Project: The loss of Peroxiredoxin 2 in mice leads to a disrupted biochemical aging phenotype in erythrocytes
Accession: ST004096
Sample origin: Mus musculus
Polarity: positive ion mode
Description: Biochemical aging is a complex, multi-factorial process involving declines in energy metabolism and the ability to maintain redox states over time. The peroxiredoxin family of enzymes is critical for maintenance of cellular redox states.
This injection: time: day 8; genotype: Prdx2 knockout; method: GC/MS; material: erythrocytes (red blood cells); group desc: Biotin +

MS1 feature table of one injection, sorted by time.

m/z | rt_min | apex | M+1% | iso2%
346.1 | 13.36 | 8.2e4 | - | -
342.0 | 13.36 | 5.8e4 | - | -
193.1 | 13.36 | 1.1e5 | - | -
156.2 | 13.36 | 7.3e4 | - | -
325.2 | 13.36 | 6.2e4 | - | -
274.4 | 13.36 | 6.2e4 | - | -
205.1 | 13.36 | 6.1e4 | - | -
146.6 | 13.37 | 1.4e5 | - | -
133.1 | 13.37 | 1.4e5 | - | -
132.1 | 13.37 | 9.9e4 | - | -
55.0 | 13.37 | 9.6e4 | - | -
186.3 | 13.37 | 6.1e4 | - | -
69.1 | 13.37 | 6.0e4 | - | -
192.1 | 13.37 | 6.8e4 | - | -
71.1 | 13.37 | 6.5e4 | - | -
131.2 | 13.37 | 6.3e4 | - | -
191.0 | 13.38 | 1.3e5 | - | -
313.5 | 13.38 | 7.3e4 | - | -
119.1 | 13.38 | 5.7e4 | - | -
283.1 | 13.39 | 1.0e5 | - | -
95.2 | 13.39 | 8.0e4 | - | -
145.2 | 13.39 | 6.9e4 | - | -
135.2 | 13.39 | 6.3e4 | - | -
355.1 | 13.40 | 6.2e4 | - | -
96.2 | 13.40 | 9.4e4 | - | -
149.1 | 13.41 | 8.4e4 | - | -
135.2 | 13.43 | 7.4e4 | - | -
326.1 | 13.43 | 5.9e4 | - | -
132.7 | 13.43 | 7.1e4 | - | -
95.9 | 13.44 | 1.1e5 | - | -
281.9 | 13.44 | 8.6e4 | - | -
146.7 | 13.44 | 1.4e5 | - | -
77.1 | 13.45 | 8.7e4 | - | -
341.1 | 13.45 | 1.1e5 | - | -
209.1 | 13.45 | 1.4e5 | - | -
59.1 | 13.45 | 6.1e4 | - | -
280.6 | 13.46 | 7.6e4 | - | -
267.0 | 13.46 | 6.5e4 | - | -
282.3 | 13.47 | 9.7e4 | - | -
72.1 | 13.48 | 9.9e4 | - | -
